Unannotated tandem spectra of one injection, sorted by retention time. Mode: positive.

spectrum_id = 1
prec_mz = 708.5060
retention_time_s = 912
134.9804 , 9;
439.2006 , 16;
495.2651 , 99;
496.2697 , 28;
497.2654 , 6;
551.3283 , 100;
552.3298 , 35;
553.3362 , 11;
573.4937 , 6;
595.4730 , 10;
597.4903 , 7;
599.5034 , 18;
607.3920 , 74;
608.3960 , 30;
609.3984 , 7;
663.4525 , 48;
664.4554 , 24;
665.4595 , 6

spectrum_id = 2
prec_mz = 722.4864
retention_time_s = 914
439.2031 , 7;
440.2136 , 3;
495.2660 , 53;
496.2644 , 14;
551.3271 , 49;
552.3312 , 17;
553.3378 , 4;
595.4620 , 3;
607.3877 , 32;
608.3916 , 14;
609.3951 , 4;
663.4520 , 17;
664.4539 , 8;
685.4337 , 100;
686.4474 , 2

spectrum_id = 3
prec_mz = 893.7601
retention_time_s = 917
163.1104 , 11;
164.1175 , 3;
165.0919 , 35;
177.0930 , 3;
205.1240 , 6;
219.1431 , 3;
229.1411 , 4;
275.2000 , 3;
411.3590 , 3;
429.3717 , 100;
430.3749 , 27;
495.2856 , 2

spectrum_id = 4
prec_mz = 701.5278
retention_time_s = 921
125.0220 , 2;
323.2536 , 6;
401.2076 , 3;
401.2650 , 100;
402.1740 , 2;
402.2675 , 24;
403.2745 , 6;
495.2649 , 2;
551.3297 , 3;
573.4844 , 2;
599.5037 , 2;
641.5112 , 2;
698.5357 , 7;
699.5397 , 3;
701.5327 , 75

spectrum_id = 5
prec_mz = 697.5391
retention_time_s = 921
119.0854 , 5;
135.1145 , 5;
137.1301 , 6;
163.1127 , 4;
187.1486 , 5;
189.1263 , 6;
301.2495 , 18;
302.2550 , 7;
323.2547 , 18;
324.2716 , 8;
397.2802 , 6;
401.2665 , 93;
495.2686 , 5;
496.2719 , 6;
551.3322 , 5;
599.5006 , 5;
694.5070 , 5;
697.5390 , 100

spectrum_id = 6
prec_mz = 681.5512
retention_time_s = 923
109.1032 , 7;
113.0586 , 15;
121.1010 , 9;
301.2523 , 45;
302.2571 , 15;
319.2599 , 15;
383.1467 , 7;
439.2066 , 23;
495.2665 , 100;
496.2685 , 40;
497.2689 , 9;
551.3266 , 86;
552.3305 , 35;
553.3337 , 7;
607.3897 , 67;
608.3906 , 36;
663.4507 , 25;
664.4573 , 15

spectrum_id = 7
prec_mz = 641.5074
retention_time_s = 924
149.1294 , 4;
323.2549 , 7;
341.2511 , 4;
357.2789 , 5;
641.5107 , 100

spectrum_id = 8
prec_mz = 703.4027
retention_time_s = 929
134.9819 , 15;
228.1488 , 16;
321.2412 , 22;
322.2419 , 17;
401.2678 , 35;
402.2702 , 26;
483.2202 , 11;
497.2834 , 11;
573.4799 , 21;
595.4721 , 16;
645.3682 , 20;
671.3849 , 100;
672.3965 , 28;
673.4038 , 11;
700.5139 , 27;
701.4305 , 14;
701.5352 , 50;
703.4112 , 77

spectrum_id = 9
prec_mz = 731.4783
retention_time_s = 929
123.1149 , 5;
134.9810 , 37;
281.1847 , 6;
451.2277 , 12;
453.2321 , 10;
597.4904 , 15;
598.4980 , 8;
599.5015 , 19;
600.5002 , 6;
619.4628 , 26;
620.4717 , 19;
621.4825 , 31;
647.4077 , 7;
686.4333 , 43;
687.4410 , 100;
688.4407 , 34;
689.4478 , 8;
729.4368 , 22

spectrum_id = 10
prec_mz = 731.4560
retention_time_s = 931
134.9798 , 34;
451.2204 , 9;
453.2407 , 9;
473.2036 , 7;
597.4896 , 16;
599.4977 , 20;
600.5138 , 7;
619.4718 , 43;
620.4814 , 15;
621.4825 , 35;
622.4922 , 13;
647.4175 , 7;
685.4296 , 6;
686.4413 , 24;
687.4410 , 100;
688.4420 , 26;
729.4433 , 33;
731.4575 , 19

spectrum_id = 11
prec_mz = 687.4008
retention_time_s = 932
573.4853 , 3;
685.4347 , 100;
685.5520 , 2

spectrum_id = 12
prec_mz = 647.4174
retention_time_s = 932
105.0715 , 5;
119.0899 , 7;
197.1300 , 7;
348.1491 , 6;
363.1759 , 7;
379.2926 , 5;
405.2731 , 5;
423.1745 , 11;
430.3448 , 5;
430.3761 , 17;
476.3520 , 7;
479.2320 , 12;
480.2280 , 7;
535.3003 , 30;
536.3011 , 15;
591.3547 , 10;
592.3793 , 16;
647.4189 , 100

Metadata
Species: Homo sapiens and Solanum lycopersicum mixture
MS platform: maXis
Study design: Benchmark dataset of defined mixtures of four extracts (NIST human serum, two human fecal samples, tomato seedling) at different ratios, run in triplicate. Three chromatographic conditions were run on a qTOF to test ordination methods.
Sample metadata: serum percent: 0; extract: 70/30 methanol/water, SPE Oasis HLB; material: mixture of human serum (NIST SRM 1950), human fecal extracts and tomato seedling extract
Dataset: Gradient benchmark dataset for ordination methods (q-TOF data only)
